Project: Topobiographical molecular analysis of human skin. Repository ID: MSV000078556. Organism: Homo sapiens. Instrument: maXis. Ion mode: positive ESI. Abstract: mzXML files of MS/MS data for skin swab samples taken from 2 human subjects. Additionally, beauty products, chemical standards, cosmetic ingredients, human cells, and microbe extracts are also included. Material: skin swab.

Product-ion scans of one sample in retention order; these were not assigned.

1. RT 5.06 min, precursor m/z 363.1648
"Peak m/z","rel_int"
"105.0309","0.563"
"106.0351","0.298"
"111.0400","0.144"
"123.0416","0.130"
"163.0735","1.000"
"164.0764","0.716"
"169.0821","0.181"
"177.0896","0.381"
"178.0924","0.237"
"201.1449","0.144"

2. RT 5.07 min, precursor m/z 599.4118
"Peak m/z","rel_int"
"102.0654","0.268"
"117.0893","1.000"
"133.0835","0.542"
"146.0932","0.414"
"175.1318","0.860"
"177.1096","0.307"
"221.1342","0.310"
"233.1720","0.932"
"291.2143","0.393"
"365.1297","0.565"

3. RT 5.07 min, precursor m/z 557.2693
"Peak m/z","rel_int"
"107.0851","0.240"
"124.0787","0.262"
"133.0827","0.492"
"146.0921","0.408"
"177.1110","0.341"
"199.1233","0.386"
"210.1153","0.240"
"221.1364","0.307"
"365.1318","0.341"
"555.2396","1.000"

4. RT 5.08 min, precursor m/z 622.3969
"Peak m/z","rel_int"
"117.0898","0.259"
"124.0793","0.553"
"133.0826","1.000"
"146.0907","0.588"
"155.0983","0.718"
"177.1096","0.518"
"212.1310","0.300"
"221.1359","0.547"
"337.1022","0.247"
"620.2547","0.241"

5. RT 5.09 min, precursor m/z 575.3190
"Peak m/z","rel_int"
"125.0933","0.223"
"227.1253","0.539"
"245.1373","0.280"
"369.2240","0.810"
"387.2351","1.000"
"388.2392","0.264"
"415.2303","0.646"
"539.3188","0.441"
"557.3286","0.801"
"558.3337","0.326"

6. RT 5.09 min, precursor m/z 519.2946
"Peak m/z","rel_int"
"101.0577","0.167"
"111.0433","0.206"
"129.0540","0.191"
"215.1254","0.246"
"287.1824","0.144"
"415.2308","1.000"
"416.2324","0.254"
"429.2405","0.120"
"501.3055","0.742"
"502.3032","0.127"

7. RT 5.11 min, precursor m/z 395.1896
"Peak m/z","rel_int"
"105.0310","0.224"
"105.0667","0.047"
"129.0527","0.078"
"177.0892","1.000"
"178.0924","0.241"
"195.0976","0.050"
"201.1102","0.071"
"273.1653","0.146"
"392.2855","0.050"
"393.2228","0.064"

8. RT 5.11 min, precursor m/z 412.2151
"Peak m/z","rel_int"
"105.0317","0.196"
"106.0358","0.042"
"123.0432","0.042"
"177.0885","1.000"
"178.0924","0.073"
"195.1007","0.038"
"217.0806","0.408"
"218.0842","0.093"
"273.1657","0.082"
"395.2419","0.042"

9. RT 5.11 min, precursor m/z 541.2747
"Peak m/z","rel_int"
"123.0388","0.522"
"124.0781","0.597"
"133.0843","1.000"
"147.1175","0.701"
"177.1107","0.507"
"309.1647","0.463"
"369.1900","0.463"
"383.0563","0.463"
"507.4972","0.806"
"539.3520","0.492"

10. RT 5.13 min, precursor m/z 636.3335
"Peak m/z","rel_int"
"111.0428","0.412"
"129.0526","0.152"
"201.1100","0.741"
"273.1676","0.387"
"401.2144","0.668"
"402.2183","0.169"
"473.2712","0.229"
"601.3200","1.000"
"602.3250","0.368"
"619.3295","0.350"

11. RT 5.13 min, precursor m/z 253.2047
"Peak m/z","rel_int"
"113.0595","0.163"
"135.1135","0.166"
"136.1171","0.233"
"141.0888","1.000"
"142.0917","0.226"
"169.1201","0.322"
"191.1789","0.350"
"197.1507","0.908"
"209.1850","0.410"
"251.0468","0.166"

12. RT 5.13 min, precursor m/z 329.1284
"Peak m/z","rel_int"
"135.1148","0.211"
"149.0576","0.472"
"153.1242","0.202"
"185.0145","0.137"
"191.1769","1.000"
"209.1867","0.172"
"257.0701","0.208"
"268.2598","0.576"
"275.0784","0.479"
"297.2374","0.164"

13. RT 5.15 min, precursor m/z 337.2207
"Peak m/z","rel_int"
"107.0816","0.652"
"127.0329","1.000"
"147.0379","0.587"
"223.0681","0.565"
"273.0982","0.739"
"280.1812","0.565"
"335.2097","0.891"

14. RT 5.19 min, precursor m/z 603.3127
"Peak m/z","rel_int"
"125.0945","0.199"
"227.1260","0.571"
"397.2217","0.427"
"415.2301","1.000"
"416.2339","0.249"
"549.3033","0.132"
"567.3140","0.520"
"568.3193","0.125"
"585.3234","0.435"
"586.3280","0.135"

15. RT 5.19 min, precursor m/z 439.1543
"Peak m/z","rel_int"
"186.0413","0.667"
"200.0496","0.750"
"201.0519","0.694"
"203.1802","0.750"
"300.2390","0.639"
"340.1536","0.667"
"402.2281","0.694"
"421.2856","0.667"
"423.3243","0.694"
"437.1833","1.000"

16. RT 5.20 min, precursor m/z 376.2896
"Peak m/z","rel_int"
"95.0836","0.130"
"107.0834","0.135"
"133.0841","0.132"
"135.1150","0.578"
"136.1192","0.104"
"149.1303","0.161"
"151.0947","0.666"
"153.1252","0.413"
"191.1770","1.000"
"209.1892","0.342"

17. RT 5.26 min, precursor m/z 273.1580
"Peak m/z","rel_int"
"101.0578","0.457"
"111.0425","1.000"
"112.0404","0.098"
"129.0541","0.728"
"130.0558","0.168"
"183.0987","0.472"
"184.1001","0.079"
"191.1057","0.088"
"201.1102","0.985"
"202.1156","0.113"

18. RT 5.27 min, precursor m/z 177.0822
"Peak m/z","rel_int"
"105.0322","1.000"
"106.0355","0.098"
"123.0421","0.255"
"124.0457","0.037"
"170.0460","0.024"

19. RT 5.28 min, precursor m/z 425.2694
"Peak m/z","rel_int"
"105.0320","0.136"
"177.0898","0.150"
"193.2056","0.064"
"195.1310","0.061"
"226.0827","0.095"
"235.0855","0.064"
"314.1486","0.066"
"347.1857","0.070"
"369.2831","0.066"
"423.1953","1.000"

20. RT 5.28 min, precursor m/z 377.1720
"Peak m/z","rel_int"
"91.0522","0.234"
"105.0328","0.223"
"121.0984","0.212"
"135.1149","0.642"
"157.1195","0.339"
"177.0888","0.668"
"191.1784","1.000"
"192.1794","0.212"
"209.1857","0.259"
"253.2129","0.544"

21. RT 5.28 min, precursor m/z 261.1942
"Peak m/z","rel_int"
"109.0969","0.052"
"111.0429","0.050"
"151.1037","0.050"
"155.1507","0.061"
"167.0544","0.050"
"185.1514","1.000"
"186.1577","0.146"
"187.1538","0.084"
"194.9422","0.050"
"243.1935","0.050"

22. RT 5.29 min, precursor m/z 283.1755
"Peak m/z","rel_int"
"116.0594","0.793"
"125.1280","0.897"
"139.0281","0.897"
"153.0455","0.931"
"165.1558","0.793"
"187.1166","0.862"
"193.0067","0.862"
"195.0533","0.862"
"207.1356","0.793"
"227.1757","1.000"

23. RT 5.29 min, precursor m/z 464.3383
"Peak m/z","rel_int"
"135.1139","0.293"
"151.0943","0.245"
"177.0872","0.115"
"191.1768","0.577"
"192.1806","0.171"
"195.1214","0.426"
"209.1869","0.161"
"227.1623","0.148"
"239.1457","1.000"
"240.1503","0.204"

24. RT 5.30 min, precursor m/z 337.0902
"Peak m/z","rel_int"
"105.0313","0.281"
"125.0405","0.202"
"163.0698","0.202"
"215.1345","0.263"
"224.9845","0.360"
"239.9758","0.202"
"240.9732","0.307"
"247.0837","0.219"
"321.2394","0.211"
"335.2144","1.000"

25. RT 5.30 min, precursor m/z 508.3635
"Peak m/z","rel_int"
"107.0823","0.243"
"133.0847","0.243"
"135.1150","0.325"
"151.0942","0.308"
"191.1769","0.848"
"192.1798","0.115"
"195.1202","1.000"
"196.1228","0.137"
"239.1444","0.370"
"283.1738","0.475"

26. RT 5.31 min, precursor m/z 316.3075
"Peak m/z","rel_int"
"105.0303","0.245"
"106.0836","0.068"
"141.0963","0.052"
"149.0575","1.000"
"150.0623","0.072"
"177.0890","0.060"
"226.0823","0.116"
"229.1127","0.050"
"257.0673","0.062"
"314.1627","0.053"

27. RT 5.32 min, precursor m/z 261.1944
"Peak m/z","rel_int"
"104.0848","0.052"
"117.0920","0.058"
"125.0961","0.071"
"127.1098","0.052"
"145.1204","0.052"
"147.1079","0.060"
"185.1518","1.000"
"186.1551","0.110"
"226.0863","0.071"
"247.0868","0.055"

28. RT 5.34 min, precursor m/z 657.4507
"Peak m/z","rel_int"
"117.0900","1.000"
"133.0847","0.408"
"168.1064","0.416"
"175.1308","0.967"
"176.1344","0.350"
"177.1097","0.594"
"199.1232","0.358"
"221.1361","0.282"
"233.1724","0.750"
"291.2148","0.476"

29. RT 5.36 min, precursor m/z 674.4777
"Peak m/z","rel_int"
"117.0893","0.473"
"133.0842","0.358"
"163.0731","0.468"
"175.1302","0.587"
"233.1725","0.640"
"291.2161","0.434"
"337.1013","0.413"
"365.1326","0.690"
"657.4768","1.000"
"658.4803","0.482"

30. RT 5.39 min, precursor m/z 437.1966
"Peak m/z","rel_int"
"105.0306","1.000"
"106.0370","0.490"
"122.0823","0.686"
"161.1335","0.549"
"175.1181","0.490"
"239.0560","0.549"
"295.0427","0.490"
"313.1664","0.745"
"399.0730","0.667"
"417.2302","0.647"

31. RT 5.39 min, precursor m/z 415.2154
"Peak m/z","rel_int"
"105.0313","0.401"
"111.0421","0.165"
"129.0518","0.129"
"149.0220","0.315"
"177.0894","1.000"
"178.0908","0.207"
"201.1116","0.217"
"215.1243","0.179"
"221.0788","0.127"
"329.1552","0.117"

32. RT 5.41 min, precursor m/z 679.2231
"Peak m/z","rel_int"
"117.0896","0.070"
"133.0853","0.108"
"146.0912","0.079"
"177.1095","0.087"
"199.1238","0.071"
"221.1330","0.084"
"337.1014","0.707"
"338.1071","0.084"
"365.1348","1.000"
"366.1375","0.251"

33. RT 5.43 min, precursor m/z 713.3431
"Peak m/z","rel_int"
"117.0898","0.259"
"133.0837","0.717"
"146.0932","0.415"
"155.0949","0.356"
"175.1319","0.263"
"177.1115","1.000"
"273.1700","0.244"
"337.1040","0.254"
"441.2084","0.473"
"711.3522","0.961"

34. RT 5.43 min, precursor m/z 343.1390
"Peak m/z","rel_int"
"105.0324","0.566"
"106.0355","0.109"
"163.0733","1.000"
"164.0765","0.180"
"265.2051","0.033"
"285.0946","0.035"
"327.0729","0.039"
"341.1370","0.032"
"341.2091","0.080"
"341.2576","0.053"

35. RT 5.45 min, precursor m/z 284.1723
"Peak m/z","rel_int"
"105.0322","0.275"
"106.0359","0.023"
"149.0582","1.000"
"150.0612","0.131"

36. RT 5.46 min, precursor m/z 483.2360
"Peak m/z","rel_int"
"177.0903","0.975"
"263.1247","0.887"
"264.1248","0.487"
"273.1651","1.000"
"274.1672","0.825"
"289.1380","0.375"
"305.1403","0.337"
"339.1130","0.337"
"359.6841","0.337"
"481.2801","0.437"

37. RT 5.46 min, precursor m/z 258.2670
"Peak m/z","rel_int"
"105.0403","0.590"
"129.0177","0.538"
"161.0905","0.641"
"163.0714","0.692"
"169.0493","0.564"
"201.1562","0.615"
"212.1414","0.590"
"217.0840","1.000"
"226.0923","0.615"
"240.2664","0.718"

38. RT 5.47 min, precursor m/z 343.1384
"Peak m/z","rel_int"
"105.0318","0.489"
"163.0730","1.000"
"164.0762","0.161"
"195.1088","0.031"
"228.1358","0.050"
"238.1346","0.032"
"240.2303","0.041"
"327.0776","0.035"
"340.2106","0.039"
"341.1734","0.045"

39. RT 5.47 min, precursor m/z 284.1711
"Peak m/z","rel_int"
"105.0320","0.282"
"107.0363","0.077"
"149.0581","1.000"
"150.0603","0.185"
"171.1028","0.094"
"185.1153","0.144"
"186.1133","0.099"
"229.1043","0.097"
"247.2353","0.105"
"267.1880","0.108"

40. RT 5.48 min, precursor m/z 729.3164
"Peak m/z","rel_int"
"101.0581","0.477"
"133.0863","0.791"
"177.1089","0.791"
"199.1237","0.558"
"243.1473","0.837"
"353.2186","0.407"
"459.2683","0.454"
"693.4153","0.372"
"727.3243","0.523"
"727.3815","1.000"

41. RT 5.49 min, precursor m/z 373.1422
"Peak m/z","rel_int"
"101.0581","0.407"
"111.0434","0.551"
"129.0525","0.545"
"175.0037","0.303"
"201.1104","0.724"
"273.0394","0.407"
"273.1678","1.000"
"291.0499","0.352"
"293.0492","0.331"
"371.2381","0.338"

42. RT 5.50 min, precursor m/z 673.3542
"Peak m/z","rel_int"
"101.0579","0.184"
"111.0425","0.696"
"129.0527","0.123"
"183.0989","0.084"
"201.1102","0.369"
"255.1567","0.067"
"273.1675","1.000"
"274.1717","0.139"
"401.2154","0.112"
"601.3201","0.211"

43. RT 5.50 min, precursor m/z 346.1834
"Peak m/z","rel_int"
"105.0314","0.140"
"111.0422","0.287"
"128.0820","0.146"
"129.0520","0.201"
"163.0736","0.246"
"201.1113","1.000"
"202.1133","0.147"
"228.1324","0.287"
"237.1395","0.250"
"273.1691","0.423"

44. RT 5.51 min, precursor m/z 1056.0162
"Peak m/z","rel_int"
"365.1704","1.000"
"365.6722","0.322"
"366.1742","0.105"
"473.2674","0.059"
"691.3860","0.059"
"710.3605","0.571"
"710.8621","0.395"
"711.2737","0.053"
"711.3632","0.092"
"711.8636","0.140"

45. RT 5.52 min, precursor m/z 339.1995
"Peak m/z","rel_int"
"105.0321","0.034"
"139.1195","0.031"
"177.0911","0.060"
"199.1367","0.027"
"255.1043","0.028"
"279.0509","0.029"
"297.0540","0.058"
"321.2394","0.040"
"337.1024","1.000"
"337.1936","0.028"

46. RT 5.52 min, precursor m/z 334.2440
"Peak m/z","rel_int"
"105.0332","0.141"
"106.0349","0.030"
"109.0960","0.031"
"145.1204","0.029"
"149.0577","0.535"
"150.0608","0.104"
"155.1024","0.039"
"177.0893","0.046"
"199.1312","1.000"
"200.1346","0.158"

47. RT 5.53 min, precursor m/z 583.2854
"Peak m/z","rel_int"
"124.0788","0.253"
"133.0823","1.000"
"143.1044","0.317"
"155.0956","0.235"
"175.1298","0.525"
"177.1099","0.507"
"234.1789","0.240"
"399.2314","0.290"
"473.2644","0.285"
"499.1967","0.240"

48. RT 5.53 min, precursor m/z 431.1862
"Peak m/z","rel_int"
"105.0314","1.000"
"119.0471","0.778"
"136.9194","0.800"
"177.0880","0.822"
"191.1074","0.645"
"229.0827","0.600"
"257.1376","0.622"
"341.1232","0.711"
"359.1322","0.911"
"429.2318","0.822"

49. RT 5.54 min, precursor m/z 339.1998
"Peak m/z","rel_int"
"105.0321","0.079"
"105.0659","0.045"
"109.0969","0.028"
"177.0890","0.092"
"178.0941","0.043"
"197.1302","0.028"
"206.1097","0.029"
"301.1441","0.029"
"325.0995","0.029"
"337.1016","1.000"

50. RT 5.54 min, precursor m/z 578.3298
"Peak m/z","rel_int"
"111.0428","0.093"
"117.0888","0.106"
"143.1044","0.299"
"177.1105","0.081"
"273.1681","0.095"
"401.2135","0.310"
"402.2183","0.088"
"471.2561","1.000"
"472.2597","0.378"
"473.2686","0.061"

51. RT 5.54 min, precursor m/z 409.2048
"Peak m/z","rel_int"
"105.0310","0.206"
"119.0461","0.226"
"177.0902","0.670"
"178.0889","0.118"
"191.1045","1.000"
"192.1089","0.163"
"201.1093","0.143"
"217.0811","0.107"
"273.1671","0.178"
"391.2100","0.101"

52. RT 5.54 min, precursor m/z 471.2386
"Peak m/z","rel_int"
"111.0448","0.260"
"121.0655","0.168"
"129.0513","0.152"
"201.1077","0.436"
"237.1481","0.160"
"255.1578","0.544"
"273.1669","0.668"
"401.2143","1.000"
"402.2144","0.204"
"453.3287","0.252"

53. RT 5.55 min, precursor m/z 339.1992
"Peak m/z","rel_int"
"150.9865","0.024"
"155.1048","0.028"
"177.0896","0.026"
"201.1364","0.023"
"213.1532","0.025"
"215.1199","0.025"
"225.0710","0.038"
"299.1638","0.023"
"337.1033","1.000"
"337.2321","0.096"

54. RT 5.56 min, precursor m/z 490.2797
"Peak m/z","rel_int"
"111.0408","0.210"
"183.0984","0.195"
"201.1114","0.356"
"255.1565","0.805"
"256.1617","0.283"
"273.1671","0.823"
"274.1689","0.221"
"401.2133","1.000"
"455.2595","0.217"
"473.2720","0.363"

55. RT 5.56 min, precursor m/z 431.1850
"Peak m/z","rel_int"
"127.0695","0.467"
"177.0880","0.567"
"184.0103","0.417"
"237.1568","0.433"
"327.7179","0.417"
"335.1631","0.450"
"341.1277","0.884"
"381.2024","0.500"
"395.2810","0.583"
"429.1826","1.000"

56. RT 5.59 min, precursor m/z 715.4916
"Peak m/z","rel_int"
"102.0616","0.100"
"117.0900","0.231"
"118.0923","0.118"
"133.0831","0.244"
"175.1297","0.242"
"177.1109","0.118"
"233.1766","0.218"
"291.2139","0.214"
"349.2540","0.117"
"713.3715","1.000"

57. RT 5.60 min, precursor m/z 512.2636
"Peak m/z","rel_int"
"177.1064","0.099"
"201.1105","0.102"
"273.1666","0.172"
"277.1425","0.241"
"321.1931","0.091"
"401.2150","1.000"
"402.2147","0.292"
"403.2186","0.156"
"496.2647","0.089"
"509.3092","0.137"

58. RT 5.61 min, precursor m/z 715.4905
"Peak m/z","rel_int"
"117.0897","0.518"
"146.0897","0.331"
"175.1316","0.756"
"177.1079","0.199"
"233.1732","0.769"
"234.1731","0.293"
"291.2128","0.357"
"349.2581","0.293"
"407.2994","0.196"
"713.3674","1.000"

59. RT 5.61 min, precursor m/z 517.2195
"Peak m/z","rel_int"
"124.0797","0.362"
"133.0814","0.371"
"143.1013","0.371"
"163.0724","1.000"
"181.0664","0.295"
"221.1124","0.429"
"223.1662","0.286"
"321.1079","0.305"
"328.6941","0.305"
"515.2988","0.305"

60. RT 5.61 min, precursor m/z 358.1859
"Peak m/z","rel_int"
"105.0320","0.264"
"135.0831","0.041"
"161.0932","0.039"
"163.0736","1.000"
"164.0786","0.078"
"191.1039","0.192"
"192.1114","0.043"
"201.1111","0.035"
"356.2811","0.059"
"358.1909","0.044"

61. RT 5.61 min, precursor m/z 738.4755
"Peak m/z","rel_int"
"102.0664","0.424"
"113.0570","0.694"
"124.0775","0.412"
"133.0836","0.753"
"177.1101","1.000"
"221.1349","0.765"
"265.1620","0.518"
"331.2062","0.518"
"735.3411","0.647"
"735.5594","0.424"

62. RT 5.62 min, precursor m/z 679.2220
"Peak m/z","rel_int"
"102.0681","0.049"
"133.0849","0.154"
"177.1092","0.087"
"210.1143","0.083"
"337.1014","0.781"
"338.1039","0.160"
"339.1084","0.062"
"365.1330","1.000"
"366.1378","0.238"
"367.1349","0.057"

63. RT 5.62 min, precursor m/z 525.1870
"Peak m/z","rel_int"
"105.0306","0.561"
"133.0848","0.637"
"135.9695","0.394"
"181.1172","0.591"
"195.1005","0.455"
"221.1340","0.561"
"243.1184","0.439"
"245.1406","0.485"
"261.1067","0.652"
"377.1951","1.000"

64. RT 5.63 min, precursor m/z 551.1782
"Peak m/z","rel_int"
"105.0321","0.764"
"117.0893","1.000"
"133.0842","0.837"
"177.0876","0.636"
"177.1119","0.800"
"332.2106","0.745"
"402.2099","0.618"
"469.6974","0.600"
"475.2698","0.691"
"548.3558","0.636"

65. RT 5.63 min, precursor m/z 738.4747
"Peak m/z","rel_int"
"117.0897","0.837"
"133.0871","0.939"
"141.0562","1.000"
"177.1106","0.796"
"283.1710","0.837"
"415.2394","0.796"
"603.4107","0.775"
"629.3560","0.939"
"734.5539","0.735"
"735.5690","0.980"

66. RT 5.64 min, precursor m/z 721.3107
"Peak m/z","rel_int"
"117.0892","0.929"
"129.0526","0.289"
"131.0665","0.317"
"133.0829","0.725"
"168.1036","0.296"
"175.1312","1.000"
"177.1058","0.359"
"190.1174","0.401"
"221.1362","0.394"
"309.1859","0.324"

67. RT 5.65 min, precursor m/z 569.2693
"Peak m/z","rel_int"
"133.0829","0.825"
"149.0603","0.282"
"175.1300","0.408"
"177.1096","1.000"
"221.1311","0.806"
"243.1547","0.321"
"267.1480","0.291"
"270.8621","0.311"
"294.2132","0.311"
"348.8696","0.321"

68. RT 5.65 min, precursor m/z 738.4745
"Peak m/z","rel_int"
"117.0899","0.870"
"133.0853","0.558"
"155.0975","0.649"
"168.1027","0.610"
"175.1326","0.597"
"190.1166","0.727"
"210.1163","0.532"
"265.1620","1.000"
"331.2056","0.675"
"717.5317","0.610"

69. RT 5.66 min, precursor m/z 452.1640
"Peak m/z","rel_int"
"105.0302","0.169"
"106.0349","0.127"
"123.0414","0.086"
"177.0897","1.000"
"178.0945","0.146"
"179.1000","0.101"
"279.0575","0.078"
"285.2087","0.086"
"435.2796","0.081"
"449.2395","0.117"

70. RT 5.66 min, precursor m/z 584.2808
"Peak m/z","rel_int"
"102.0660","0.333"
"111.0411","0.284"
"149.0575","1.000"
"150.0602","0.186"
"177.1082","0.344"
"199.1216","0.200"
"273.1637","0.284"
"349.1630","0.333"
"401.2155","0.537"
"402.2139","0.189"

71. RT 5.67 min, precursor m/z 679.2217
"Peak m/z","rel_int"
"117.0892","0.054"
"133.0835","0.142"
"155.0921","0.066"
"177.1101","0.161"
"337.1017","0.616"
"338.1046","0.221"
"351.1152","0.092"
"365.1334","1.000"
"366.1364","0.231"
"367.1365","0.098"

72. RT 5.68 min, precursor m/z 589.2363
"Peak m/z","rel_int"
"124.0858","0.228"
"133.0858","1.000"
"144.0733","0.282"
"146.0927","0.282"
"155.0963","0.289"
"177.1126","0.543"
"245.1364","0.228"
"573.2823","0.402"
"586.3254","0.899"
"587.3282","0.577"

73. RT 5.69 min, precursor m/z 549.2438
"Peak m/z","rel_int"
"105.0323","0.199"
"156.1009","0.083"
"177.0913","0.066"
"337.1006","0.061"
"356.2065","0.054"
"454.2416","0.054"
"545.2283","0.054"
"546.2360","1.000"
"547.2382","0.411"
"547.3488","0.096"

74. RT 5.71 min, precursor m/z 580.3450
"Peak m/z","rel_int"
"111.0418","0.339"
"177.0895","0.524"
"201.1085","0.359"
"273.1681","0.666"
"345.2277","0.359"
"377.1938","0.300"
"401.2139","1.000"
"445.2406","0.625"
"545.3263","0.632"
"577.1674","0.373"

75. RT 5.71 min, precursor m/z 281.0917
"Peak m/z","rel_int"
"105.0321","0.468"
"141.0184","0.386"
"147.0304","0.256"
"167.0033","0.236"
"185.0110","0.215"
"221.0318","0.248"
"226.0842","1.000"
"235.0882","0.211"
"257.0668","0.390"
"275.0779","0.732"

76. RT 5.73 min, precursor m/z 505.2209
"Peak m/z","rel_int"
"105.0312","0.304"
"115.0763","0.200"
"163.0724","0.200"
"177.0863","0.378"
"189.1236","0.200"
"193.1531","0.185"
"213.1052","0.267"
"229.2029","0.185"
"377.1962","1.000"
"503.2380","0.222"

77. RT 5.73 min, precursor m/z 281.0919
"Peak m/z","rel_int"
"105.0321","0.574"
"124.0531","0.459"
"159.0319","0.508"
"165.1251","0.525"
"177.0913","1.000"
"185.0111","0.426"
"225.2172","0.426"
"226.0843","0.869"
"263.2015","0.475"
"267.1548","0.508"

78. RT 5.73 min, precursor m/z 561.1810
"Peak m/z","rel_int"
"105.0315","0.481"
"111.0409","0.456"
"166.0929","0.443"
"177.1112","0.544"
"185.0056","0.532"
"294.2012","0.418"
"316.1816","0.506"
"365.1342","1.000"
"366.1418","0.481"
"507.4927","0.468"

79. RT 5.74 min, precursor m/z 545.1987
"Peak m/z","rel_int"
"105.0331","0.374"
"111.0419","0.172"
"177.0881","0.242"
"178.0914","0.198"
"272.2188","0.458"
"337.0993","0.172"
"508.0037","0.185"
"542.2932","0.251"
"543.2202","1.000"
"543.3076","0.251"

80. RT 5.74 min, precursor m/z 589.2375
"Peak m/z","rel_int"
"102.0643","0.181"
"117.0898","0.248"
"133.0835","0.147"
"160.9921","0.147"
"168.1029","0.185"
"177.1111","0.256"
"190.1163","0.223"
"243.1464","0.193"
"586.3193","0.134"
"587.2791","1.000"

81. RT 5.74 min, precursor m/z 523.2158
"Peak m/z","rel_int"
"101.0578","0.120"
"105.0312","0.225"
"123.0395","0.160"
"129.0516","0.074"
"133.0862","0.072"
"177.0887","1.000"
"201.1112","0.390"
"377.1936","0.295"
"378.1986","0.149"
"401.2126","0.093"

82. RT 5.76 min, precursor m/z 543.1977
"Peak m/z","rel_int"
"105.0330","0.522"
"133.0818","0.306"
"168.1019","0.274"
"177.0900","1.000"
"177.1084","0.357"
"178.0935","0.274"
"197.0101","0.261"
"201.1039","0.369"
"498.4946","0.764"
"541.2974","0.369"

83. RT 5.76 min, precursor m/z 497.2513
"Peak m/z","rel_int"
"105.0307","0.744"
"117.0919","0.693"
"163.0737","0.667"
"175.0128","0.615"
"177.0878","1.000"
"249.1035","0.641"
"249.1694","0.641"
"376.1266","0.641"
"404.2328","0.615"
"494.1189","0.693"

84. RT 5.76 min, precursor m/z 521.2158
"Peak m/z","rel_int"
"105.0324","0.338"
"127.0381","0.120"
"177.0883","1.000"
"178.0939","0.144"
"179.0968","0.130"
"199.0936","0.407"
"200.0933","0.130"
"327.1483","0.181"
"377.1922","0.139"
"519.3339","0.197"

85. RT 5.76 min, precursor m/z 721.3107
"Peak m/z","rel_int"
"117.0876","0.877"
"133.0852","1.000"
"175.1287","0.667"
"177.1101","0.765"
"190.1164","0.556"
"221.1395","0.543"
"243.1485","0.543"
"265.1613","0.519"
"365.1311","0.667"
"599.2882","0.469"

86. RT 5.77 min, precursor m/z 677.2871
"Peak m/z","rel_int"
"117.0873","0.142"
"133.0854","0.172"
"146.0903","0.091"
"175.1302","0.121"
"177.1075","0.157"
"265.1595","0.122"
"337.1044","0.575"
"338.1035","0.135"
"365.1342","1.000"
"366.1343","0.276"

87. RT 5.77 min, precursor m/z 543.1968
"Peak m/z","rel_int"
"105.0296","0.884"
"177.0866","0.598"
"261.1099","0.402"
"349.0562","1.000"
"377.1974","0.420"
"489.4828","0.402"
"489.9776","0.402"
"498.4986","0.429"
"507.4942","0.518"
"511.3743","0.411"

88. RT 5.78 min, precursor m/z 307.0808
"Peak m/z","rel_int"
"109.0283","0.209"
"153.0862","0.231"
"157.0947","0.135"
"163.0736","0.649"
"164.0785","0.152"
"165.0881","0.447"
"213.1273","0.231"
"245.1882","0.326"
"291.1932","1.000"
"292.1925","0.195"

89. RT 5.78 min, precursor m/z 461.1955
"Peak m/z","rel_int"
"147.1223","0.818"
"279.1537","0.758"
"303.1153","0.940"
"307.0985","0.758"
"326.1576","0.818"
"328.0922","0.758"
"343.2368","0.788"
"365.6966","0.818"
"459.1931","0.818"
"459.2913","1.000"

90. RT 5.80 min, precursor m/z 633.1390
"Peak m/z","rel_int"
"105.0305","0.056"
"133.0835","0.054"
"153.0265","0.084"
"177.1097","0.101"
"221.1340","0.060"
"307.0910","1.000"
"308.0930","0.212"
"327.0738","0.074"
"349.0567","0.705"
"350.0625","0.094"

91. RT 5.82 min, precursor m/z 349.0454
"Peak m/z","rel_int"
"121.0664","0.403"
"146.0607","0.355"
"164.1098","0.371"
"197.1133","0.387"
"205.0434","0.387"
"207.1355","0.403"
"213.1490","1.000"
"287.2841","0.371"
"329.0767","0.516"
"330.0713","0.403"

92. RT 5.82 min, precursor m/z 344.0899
"Peak m/z","rel_int"
"105.0315","0.105"
"152.0596","0.097"
"153.0646","0.036"
"163.0730","0.261"
"168.0550","0.049"
"187.0294","0.026"
"215.0234","0.048"
"228.0932","0.024"
"327.0761","1.000"
"328.0803","0.168"

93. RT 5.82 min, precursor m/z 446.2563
"Peak m/z","rel_int"
"101.0584","0.082"
"105.0326","0.037"
"111.0414","0.087"
"120.0556","0.038"
"129.0537","0.033"
"215.1245","0.086"
"233.1383","0.034"
"429.2462","1.000"
"430.2463","0.347"
"431.2605","0.055"

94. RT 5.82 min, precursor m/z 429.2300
"Peak m/z","rel_int"
"111.0437","0.583"
"185.0100","0.389"
"201.1103","1.000"
"215.1245","0.828"
"258.0724","0.353"
"273.1654","0.489"
"275.0788","0.475"
"320.1368","0.633"
"365.1677","0.353"
"384.1583","0.518"

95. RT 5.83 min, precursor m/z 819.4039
"Peak m/z","rel_int"
"111.0422","0.375"
"129.0521","0.200"
"201.1100","0.847"
"273.1689","0.318"
"401.2134","0.717"
"473.2675","0.173"
"601.3164","0.494"
"729.3557","0.186"
"801.4253","1.000"
"802.4232","0.617"

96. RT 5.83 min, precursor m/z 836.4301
"Peak m/z","rel_int"
"111.0416","0.420"
"129.0553","0.242"
"183.0988","0.301"
"201.1101","1.000"
"273.1670","0.599"
"401.2118","0.539"
"601.3232","0.256"
"801.4251","0.859"
"802.4274","0.413"
"819.4306","0.391"

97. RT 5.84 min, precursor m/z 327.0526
"Peak m/z","rel_int"
"141.0207","0.195"
"152.0589","0.765"
"153.0643","0.228"
"227.0816","0.275"
"233.0362","0.476"
"267.2325","0.201"
"280.2959","0.201"
"285.2760","0.403"
"310.3085","1.000"
"325.2319","0.235"

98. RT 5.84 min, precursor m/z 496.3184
"Peak m/z","rel_int"
"104.1044","1.000"
"105.0312","0.688"
"117.0929","0.453"
"124.9978","0.688"
"177.0878","0.891"
"184.0702","0.750"
"301.1387","0.453"
"320.1356","0.609"
"453.5214","0.469"
"478.3209","0.703"

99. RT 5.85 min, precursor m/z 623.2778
"Peak m/z","rel_int"
"124.0802","0.259"
"133.0853","0.803"
"134.0857","0.201"
"146.0931","0.320"
"155.0963","0.263"
"175.0898","0.230"
"177.1091","1.000"
"221.1362","0.471"
"293.1868","0.482"
"365.1328","0.205"

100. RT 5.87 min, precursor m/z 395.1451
"Peak m/z","rel_int"
"101.0965","0.119"
"105.0315","0.146"
"145.1201","1.000"
"146.1223","0.217"
"177.0887","0.363"
"178.0919","0.086"
"196.1210","0.089"
"251.0437","0.301"
"252.0491","0.094"
"277.0592","0.155"

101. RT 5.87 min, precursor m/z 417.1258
"Peak m/z","rel_int"
"146.1233","0.346"
"184.0723","0.385"
"239.0067","0.333"
"256.1216","0.346"
"273.0279","1.000"
"282.1482","0.346"
"320.1536","0.359"
"326.0968","0.346"
"375.0825","0.295"
"401.2103","0.308"

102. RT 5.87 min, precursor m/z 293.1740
"Peak m/z","rel_int"
"98.9825","0.329"
"105.0314","0.082"
"129.0539","0.055"
"135.0807","0.053"
"153.0284","1.000"
"154.0311","0.049"
"155.0319","0.049"
"197.0102","0.059"
"269.0688","0.049"
"277.2250","0.049"

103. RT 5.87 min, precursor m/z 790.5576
"Peak m/z","rel_int"
"117.0894","0.510"
"133.0821","0.308"
"175.1306","0.692"
"177.1087","0.294"
"199.1203","0.364"
"233.1715","1.000"
"291.2107","0.427"
"611.3409","0.259"
"773.5550","0.713"
"774.5723","0.517"

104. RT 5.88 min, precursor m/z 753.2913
"Peak m/z","rel_int"
"105.0307","0.434"
"111.0439","0.512"
"117.0899","0.450"
"133.0844","1.000"
"177.0878","0.992"
"177.1098","0.868"
"201.1115","0.403"
"313.1620","0.388"
"481.1595","0.481"
"737.3481","0.488"

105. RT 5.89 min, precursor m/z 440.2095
"Peak m/z","rel_int"
"101.0574","0.059"
"105.0321","0.125"
"123.0438","0.067"
"177.0897","1.000"
"178.0921","0.159"
"199.1180","0.027"
"301.1624","0.314"
"302.1634","0.027"
"377.1907","0.038"
"421.3406","0.025"

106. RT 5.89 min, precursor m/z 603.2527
"Peak m/z","rel_int"
"102.0669","0.371"
"105.0321","1.000"
"133.0825","0.857"
"163.0726","0.738"
"177.1111","0.866"
"221.1386","0.371"
"261.1072","0.545"
"293.1838","0.366"
"365.1363","0.401"
"377.1951","0.366"

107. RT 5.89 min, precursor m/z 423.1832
"Peak m/z","rel_int"
"101.0588","0.038"
"105.0317","0.171"
"119.0866","0.031"
"176.9249","0.030"
"177.0885","1.000"
"178.0905","0.183"
"226.0923","0.030"
"247.1243","0.030"
"301.1630","0.129"
"302.1721","0.055"

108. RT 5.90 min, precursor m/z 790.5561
"Peak m/z","rel_int"
"117.0885","0.465"
"175.1293","0.730"
"221.1375","0.256"
"233.1714","1.000"
"243.1470","0.242"
"291.2147","0.209"
"349.2547","0.298"
"524.3941","0.195"
"773.5625","0.898"
"774.5610","0.451"

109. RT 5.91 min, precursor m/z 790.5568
"Peak m/z","rel_int"
"117.0888","0.755"
"175.1336","0.405"
"233.1740","0.605"
"291.2126","0.590"
"349.2588","0.390"
"365.1328","0.425"
"407.2990","0.365"
"444.0897","0.395"
"773.5605","1.000"
"774.5701","0.625"

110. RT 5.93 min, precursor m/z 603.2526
"Peak m/z","rel_int"
"105.0308","0.572"
"133.0836","0.509"
"153.0285","0.679"
"177.1104","0.742"
"254.1376","0.358"
"261.1080","0.622"
"293.1835","0.660"
"315.1666","1.000"
"363.1796","0.371"
"365.1327","0.667"

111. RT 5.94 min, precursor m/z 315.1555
"Peak m/z","rel_int"
"105.0317","0.236"
"147.0476","0.023"
"149.0580","1.000"
"150.0608","0.079"
"160.1356","0.023"
"175.0115","0.143"
"177.0882","0.104"
"193.0198","0.038"
"313.1601","0.089"
"313.2175","0.032"

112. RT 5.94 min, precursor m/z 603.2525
"Peak m/z","rel_int"
"105.0318","0.282"
"117.0884","0.426"
"133.0850","0.601"
"153.0294","0.580"
"177.0891","0.362"
"205.1422","0.372"
"293.1856","0.697"
"315.1689","1.000"
"365.1347","0.665"
"587.2974","0.473"

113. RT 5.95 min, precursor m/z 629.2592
"Peak m/z","rel_int"
"117.0903","0.076"
"133.0851","0.160"
"155.0963","0.046"
"177.1110","0.073"
"221.1377","0.094"
"315.1678","0.062"
"337.1019","1.000"
"337.2332","0.094"
"338.1060","0.211"
"339.1087","0.053"

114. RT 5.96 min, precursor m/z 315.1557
"Peak m/z","rel_int"
"105.0323","0.258"
"149.0580","1.000"
"150.0602","0.190"
"175.0103","0.120"
"177.0893","0.157"
"177.1312","0.038"
"205.9327","0.041"
"279.1970","0.038"
"313.1579","0.116"
"313.2184","0.052"

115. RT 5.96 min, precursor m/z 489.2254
"Peak m/z","rel_int"
"113.1310","0.175"
"163.0800","0.175"
"201.1172","0.205"
"275.1819","0.157"
"398.2273","0.163"
"473.2700","1.000"
"473.3539","0.169"
"474.2714","0.169"
"486.2249","0.338"
"487.1921","0.542"

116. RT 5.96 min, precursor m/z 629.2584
"Peak m/z","rel_int"
"124.0793","0.064"
"133.0827","0.091"
"146.0944","0.055"
"161.1133","0.055"
"177.1090","0.120"
"199.1226","0.050"
"221.1369","0.058"
"302.1712","0.050"
"337.1034","1.000"
"338.1049","0.216"

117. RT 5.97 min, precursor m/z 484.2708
"Peak m/z","rel_int"
"105.0304","0.576"
"121.1036","0.394"
"146.1268","0.424"
"171.0976","0.394"
"177.0876","1.000"
"195.1004","0.394"
"201.1116","0.394"
"273.1649","0.545"
"293.2115","0.515"
"464.2426","0.651"

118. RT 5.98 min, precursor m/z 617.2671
"Peak m/z","rel_int"
"102.0643","0.453"
"133.0820","0.830"
"146.0943","0.481"
"155.0960","0.462"
"168.1048","0.547"
"177.1104","1.000"
"199.1219","0.632"
"221.1346","0.576"
"243.1480","0.519"
"337.1019","0.642"
